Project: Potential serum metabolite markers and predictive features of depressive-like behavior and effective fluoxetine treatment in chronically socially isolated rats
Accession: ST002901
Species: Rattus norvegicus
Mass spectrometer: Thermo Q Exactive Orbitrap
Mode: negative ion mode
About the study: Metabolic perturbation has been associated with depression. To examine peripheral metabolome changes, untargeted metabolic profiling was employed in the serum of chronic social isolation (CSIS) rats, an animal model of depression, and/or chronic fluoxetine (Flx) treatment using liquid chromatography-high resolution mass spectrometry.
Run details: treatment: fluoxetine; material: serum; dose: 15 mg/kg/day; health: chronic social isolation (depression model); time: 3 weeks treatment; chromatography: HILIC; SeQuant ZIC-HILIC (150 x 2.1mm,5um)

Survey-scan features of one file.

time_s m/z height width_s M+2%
859 195.9927 2.7e4 43 -
859 406.9672 9.7e3 66 -
859 80.9172 8.9e3 115 -
862 180.8409 1.2e4 20 -
862 88.0412 9.9e3 23 -
865 227.1154 3.2e5 16 -
865 177.0129 8.3e3 23 -
865 238.9320 6.7e3 33 -
868 75.0090 3.9e5 33 -
868 118.9054 1.8e5 46 -
868 188.9499 5.8e4 128 -
868 294.1127 4.3e4 13 -
868 160.8978 2.7e4 72 -
868 217.0302 2.5e4 66 -
868 197.0228 1.3e4 118 -
868 158.9978 1.2e4 49 -
868 568.3618 1.1e4 129 -
868 146.9624 8.6e3 33 -
868 170.9452 6.7e3 30 -
872 61.9882 5.8e5 16 -
872 91.0293 3.1e5 23 -
872 86.0002 1.9e5 23 -
872 73.9707 1.1e5 95 -
872 242.0521 5.3e4 112 -
872 172.9949 3.8e4 76 -
872 243.1715 2.6e4 16 -
872 711.2207 2.1e4 16 -
872 326.9031 1.5e4 33 -
872 127.9406 1.3e4 125 -
872 126.9347 8.8e3 39 -
872 122.8997 8.5e3 52 -
872 123.0100 7.6e3 36 -
875 135.0311 1.1e5 33 -
875 119.9482 5.4e4 102 -
875 127.0046 8.3e3 26 -
878 215.0334 5.8e4 118 -
878 221.9738 5.2e4 16 -
878 199.9791 4.2e4 13 -
878 113.0005 3.2e4 379 -
878 132.9824 3.1e4 72 -
878 294.9532 2.1e4 49 -
878 150.9480 1.1e4 79 -
878 191.0569 1.0e4 33 -
878 129.9375 1.0e4 92 -
878 224.0416 1.0e4 49 -
878 141.0569 1.0e4 39 -
878 112.0054 9.9e3 62 -
878 340.9601 9.1e3 30 -
878 106.0058 8.8e3 46 -
878 216.9374 8.0e3 29 -
882 224.0780 9.9e4 13 -
882 214.0494 7.3e4 13 -
882 157.0002 7.2e4 76 -
882 226.9664 6.2e4 69 -
882 268.1037 3.8e4 16 -
882 216.0461 2.6e4 13 -
882 131.0838 1.9e4 20 -
882 104.9873 9.1e3 23 -
882 182.8974 8.2e3 46 -
882 139.0525 7.7e3 29 -
882 302.9413 6.9e3 33 -
882 119.0264 6.6e3 26 -
885 102.9898 3.8e4 76 -
885 197.1050 3.0e4 13 -
885 148.9508 2.5e4 79 -
885 383.0058 1.2e4 89 -
885 190.9338 8.8e3 39 -
885 180.8795 8.2e3 29 -
885 173.9976 7.3e3 20 -
885 124.0164 7.1e3 85 -
888 132.8691 3.9e5 13 -
888 91.0293 3.0e5 13 -
888 130.9848 2.2e5 79 -
888 159.9803 2.1e5 66 4
888 203.0055 1.0e5 72 -
888 270.9920 4.0e4 62 -
888 272.9589 3.6e4 52 22
888 304.9087 2.3e4 66 -
888 270.9795 1.1e4 43 -
891 75.0090 3.5e5 26 -
891 258.1459 4.2e4 16 -
891 315.0183 2.7e4 62 -
891 338.9794 1.9e4 56 -
891 175.9696 1.9e4 39 -
891 129.0057 1.8e4 76 -
891 228.9637 1.2e4 49 -
891 253.1194 9.9e3 29 -
891 158.0009 9.4e3 59 -
891 187.1347 8.3e3 29 -
891 177.0129 8.1e3 13 -
891 164.0362 6.9e3 29 -
895 201.1364 3.7e5 13 -
895 89.0469 8.2e4 23 -
895 269.1231 2.5e4 10 -
895 180.9005 2.2e4 82 -
895 272.0885 9.8e3 33 -
895 100.9345 9.4e3 36 -
895 269.0252 8.7e3 33 -
898 129.0570 3.6e5 59 -
898 101.0254 2.9e5 30 -
898 115.0220 1.7e4 112 -
898 169.0878 7.3e3 56 -
898 191.8557 7.2e3 16 -
898 161.0273 7.1e3 23 -
898 224.8886 6.8e3 16 -
898 174.9926 6.6e3 52 -
901 146.9671 3.7e5 99 -
901 75.0089 3.5e5 20 -
901 160.8430 3.4e5 20 99
901 86.0002 1.7e5 30 -
901 164.8370 1.1e5 13 -
901 178.9212 9.0e4 79 -
901 114.9343 8.9e4 13 -
901 187.8617 7.2e4 20 -
901 126.8822 6.9e4 56 -
901 170.8717 5.8e4 39 -
901 189.8588 4.6e4 20 -
901 214.8977 4.4e4 33 -
901 128.8793 4.3e4 36 -
901 172.8686 4.0e4 39 -
901 170.8342 3.8e4 30 -
901 180.9183 3.2e4 102 -
901 216.8944 2.9e4 30 -
901 183.8491 2.6e4 23 -
901 168.8371 2.6e4 26 -
901 158.8477 2.5e4 16 -
901 169.9056 2.5e4 23 -
901 121.9453 2.4e4 99 -
901 712.1608 2.3e4 16 -
901 172.8310 2.0e4 36 -
901 213.9111 1.7e4 89 -
901 197.8904 1.7e4 76 -
901 205.0028 1.4e4 59 -
901 180.9132 1.2e4 13 -
901 208.9614 1.2e4 66 -
901 148.9198 1.2e4 53 -
901 241.9163 1.1e4 23 -
901 159.0309 1.1e4 43 -
901 136.9110 1.0e4 105 -
901 219.9954 9.5e3 39 -
901 166.8341 9.1e3 23 -
901 362.9408 8.5e3 62 -
901 128.0543 8.4e3 105 -
901 148.9713 7.3e3 46 -
901 131.9880 6.9e3 46 -
904 379.9962 2.2e4 13 -
904 126.9063 1.1e4 102 -
904 122.0341 9.9e3 105 -
908 195.0894 3.6e4 17 -
908 141.8691 1.4e4 49 -
908 78.9191 1.0e4 125 -
911 89.0026 8.8e4 89 -
911 274.1407 7.4e4 17 -
911 89.0422 2.1e4 39 -
911 302.9294 1.3e4 85 -
914 217.1197 1.2e5 13 -
914 223.1092 4.1e4 13 -
914 315.1675 3.9e4 17 -
914 286.1043 3.1e4 17 -
914 130.9587 1.2e4 69 -
914 199.0231 1.0e4 20 -
914 265.1477 9.0e3 105 -
914 127.0047 8.9e3 59 -
914 147.9404 8.3e3 178 -
914 245.0527 7.9e3 49 -
914 129.0597 7.7e3 36 -
914 172.0624 6.8e3 30 -
918 61.9882 5.6e5 13 -
918 239.0167 1.6e5 17 -
918 247.0308 1.5e5 17 -
918 221.0605 7.2e4 13 -
918 214.1314 5.6e4 13 -
918 92.9286 2.4e4 109 -
918 249.0268 1.7e4 13 -
918 175.0062 1.7e4 36 -
918 267.0722 8.0e3 56 -
918 123.0294 7.0e3 40 -
918 123.0099 6.8e3 23 -
921 186.1255 6.1e5 13 -
921 135.0311 1.2e5 23 -
921 243.0236 9.1e4 13 -
921 283.1046 6.0e4 13 -
921 260.9981 1.8e4 20 -
924 91.0292 3.0e5 39 -
924 86.0001 1.7e5 20 -
924 187.1207 1.0e5 13 -
924 171.9872 1.4e4 50 -
924 69.0094 1.3e4 155 -
928 61.9883 5.6e5 26 -
928 129.0205 2.7e4 13 -
928 80.9752 2.3e4 207 -
928 197.9638 1.8e4 99 -
928 122.0736 1.8e4 23 -
928 162.0205 9.9e3 43 -
928 334.8796 8.2e3 118 -
928 75.9666 7.0e3 16 -
931 73.9707 1.0e5 85 -
931 286.1882 9.8e4 16 -
931 89.0026 8.5e4 112 -
931 257.1256 6.9e4 13 -
931 213.0998 3.9e4 13 -
931 211.9140 2.4e4 95 -
931 166.0630 1.5e4 23 -
931 94.9257 1.3e4 105 -
934 146.9397 2.7e5 313 -
934 96.9609 1.0e5 17 -
934 294.1792 9.8e3 102 -
934 540.3301 9.2e3 30 -
934 139.0159 7.2e3 26 -
937 132.8690 3.9e5 40 -
937 134.8663 2.6e5 49 -
937 136.8643 1.3e5 53 -
937 89.0473 8.5e4 53 -
937 244.1301 5.0e4 20 -
937 157.8730 4.2e4 49 -
937 178.8813 1.5e4 43 -
937 234.9549 1.1e4 191 -
937 163.0410 9.5e3 69 -
941 101.0254 3.0e5 13 -
941 302.1469 1.6e5 13 -
941 155.8752 7.8e4 49 -
941 230.9970 3.5e4 26 -
941 90.9340 1.3e4 135 -
941 218.9826 1.1e4 33 -
941 128.0728 1.1e4 30 -
941 176.9258 9.1e3 66 -
944 145.0993 6.9e4 16 -
944 138.8613 1.8e4 43 -
944 284.1615 1.2e4 33 -
947 172.1101 1.2e5 13 -
947 241.9163 1.2e4 36 -
947 185.8459 1.1e4 23 -
947 77.0155 9.5e3 16 -
947 160.0414 7.0e3 69 -
951 160.8430 5.2e5 13 -
951 162.8401 5.0e5 13 32
951 118.9054 1.9e5 102 -
951 187.8617 1.3e5 13 -
951 189.8588 8.0e4 13 -
951 201.1252 5.9e4 13 -
951 98.9567 5.4e4 26 -
951 164.9483 3.6e4 23 -
951 158.8477 3.5e4 13 -
951 159.8797 3.0e4 23 -
951 216.9098 2.5e4 13 -
951 161.8768 2.4e4 23 -
951 186.9302 1.8e4 20 -
951 141.8691 1.8e4 20 -
951 183.8490 1.6e4 30 -
951 208.9743 1.4e4 16 -
951 166.8341 1.2e4 26 -
951 164.8919 1.1e4 115 -
951 154.9198 1.1e4 16 -
951 191.8558 1.0e4 26 -
951 378.2410 9.0e3 33 -
951 172.8308 8.5e3 26 -
954 126.9371 4.2e5 26 -
954 203.1044 6.0e4 13 -
954 196.8855 2.2e4 16 -
954 119.0555 7.2e3 43 -
954 188.0572 7.1e3 16 -
957 187.1208 4.7e5 23 -
957 274.1408 2.9e5 13 -
957 185.0130 2.6e4 23 -
957 255.1078 2.0e4 20 -
957 159.8703 1.3e4 49 -
957 262.9894 1.2e4 30 -
960 129.0570 3.6e5 79 -
960 86.0002 1.7e5 39 -
960 162.8949 2.5e4 138 -
960 165.0566 1.0e4 161 -
960 121.0420 1.0e4 72 -
960 229.9377 9.7e3 13 -
960 171.0671 7.4e3 23 -
964 89.0472 9.0e4 49 -
964 77.0156 1.5e4 26 -
964 221.0314 1.3e4 39 -
964 119.0264 1.2e4 82 -
964 129.9375 8.1e3 26 -
967 61.9883 4.0e5 23 -
967 154.0545 1.0e5 13 -
967 89.0156 6.4e4 69 -
967 89.0340 6.3e4 23 -
967 154.0525 5.4e4 13 -
967 154.0409 4.9e4 10 -
967 274.0112 4.8e4 19 -
967 154.0503 4.0e4 13 -
967 154.0791 3.8e4 10 -
967 209.9977 3.2e4 13 -
967 135.0771 1.6e4 161 -
967 165.0315 1.3e4 33 -
967 158.0469 1.2e4 72 -
967 122.8995 1.1e4 23 -
970 155.0604 5.6e5 13 -
970 331.1135 4.8e5 16 -
970 162.0711 4.5e5 13 -
970 75.0090 4.0e5 13 -
970 318.1427 4.0e5 13 -
970 222.0500 3.6e5 20 -
970 101.0254 3.2e5 29 -
970 137.0368 2.5e5 13 -
970 135.0311 2.3e5 33 -
970 217.0581 1.9e5 16 -
970 162.0772 1.9e5 13 -
970 118.0817 1.8e5 13 -
970 340.1247 1.6e5 13 -
970 253.9871 1.6e5 16 -
970 133.0155 1.3e5 16 -
970 136.0528 1.3e5 16 -
970 118.0425 1.2e5 13 -
970 93.0467 1.1e5 13 -
970 147.0311 9.5e4 20 -
970 231.0611 7.8e4 20 -
970 282.0051 5.4e4 16 -
970 190.0396 5.3e4 16 -
970 100.0577 5.1e4 13 -
970 108.0580 5.0e4 13 -
970 363.0508 5.0e4 13 -
970 165.0785 4.8e4 13 -
970 294.9899 4.4e4 13 -
970 508.1651 4.1e4 13 -
970 244.0939 4.0e4 13 -
970 216.1356 3.9e4 16 -
970 109.0420 3.8e4 23 -
970 268.0548 3.7e4 13 -
970 327.1539 3.4e4 13 -
970 262.9976 3.3e4 13 -
970 284.0024 3.1e4 13 -
970 226.0698 3.0e4 13 -
970 379.0500 3.0e4 16 -
970 115.0050 2.5e4 26 -
970 88.0046 2.2e4 319 -
970 192.0367 2.1e4 13 -
970 409.0563 2.0e4 13 -
970 157.0515 1.4e4 29 -
970 255.9874 1.1e4 16 -
970 451.0621 1.1e4 13 -
970 72.0091 1.0e4 49 -
973 239.0400 9.5e4 23 -
973 399.1006 4.8e4 16 -
973 212.0213 4.4e4 23 -
973 290.0369 2.5e4 20 -
973 214.0184 2.1e4 16 -
973 317.9631 1.9e4 13 -
973 176.0449 1.8e4 16 -
973 248.0510 1.6e4 20 -
973 127.0047 8.4e3 36 -
973 123.0213 8.0e3 26 -
977 114.9912 1.6e4 79 -
977 287.1360 1.5e4 13 -
977 272.0888 1.2e4 92 -
980 126.9372 3.4e5 26 -
980 231.9319 1.7e5 250 -
980 132.8690 1.7e5 13 -
980 146.9671 1.4e5 13 -
980 134.8662 1.1e5 10 -
980 266.0756 6.1e4 33 -
980 260.1249 3.0e4 13 -
980 118.0060 9.4e3 36 -
983 174.0028 1.8e5 13 -
983 71.0139 1.1e5 52 -
986 75.0089 4.4e5 16 -
986 201.0387 3.7e5 20 -
986 131.0725 1.4e5 642 -
986 269.0877 1.2e5 33 -
986 285.1178 6.6e4 20 -
986 230.9971 4.3e4 49 -
986 129.0206 3.7e4 66 -
986 352.8536 2.8e4 30 -
986 362.8753 2.7e4 56 -
986 309.0791 2.5e4 16 -
986 173.0823 1.9e4 23 -
986 145.0880 1.8e4 39 -
986 124.0416 1.7e4 263 -
986 165.0566 1.3e4 59 -
986 229.9373 1.1e4 53 -
990 89.0223 4.0e5 46 -
990 521.3269 3.9e5 13 -
990 263.1358 3.3e5 13 -
990 182.1100 1.8e5 13 -
990 128.0366 1.6e5 670 -
990 369.1978 1.5e5 13 -
990 319.0344 1.4e5 13 -
990 132.0808 1.2e5 13 -
990 114.0573 1.2e5 13 -
990 273.0290 1.1e5 13 -
990 437.2472 7.4e4 13 -
990 209.0815 6.6e4 16 -
990 229.1183 6.5e4 13 -
990 165.0899 5.6e4 10 -
990 91.0029 5.3e4 30 -
990 182.1159 5.3e4 13 -
990 251.1001 4.3e4 13 -
990 557.3042 4.0e4 16 -
990 611.3597 3.8e4 13 -
990 236.1003 3.7e4 13 -
990 383.1927 3.4e4 13 -
990 584.3232 3.2e4 16 -
990 115.0162 2.9e4 135 -
990 194.0828 2.5e4 43 -
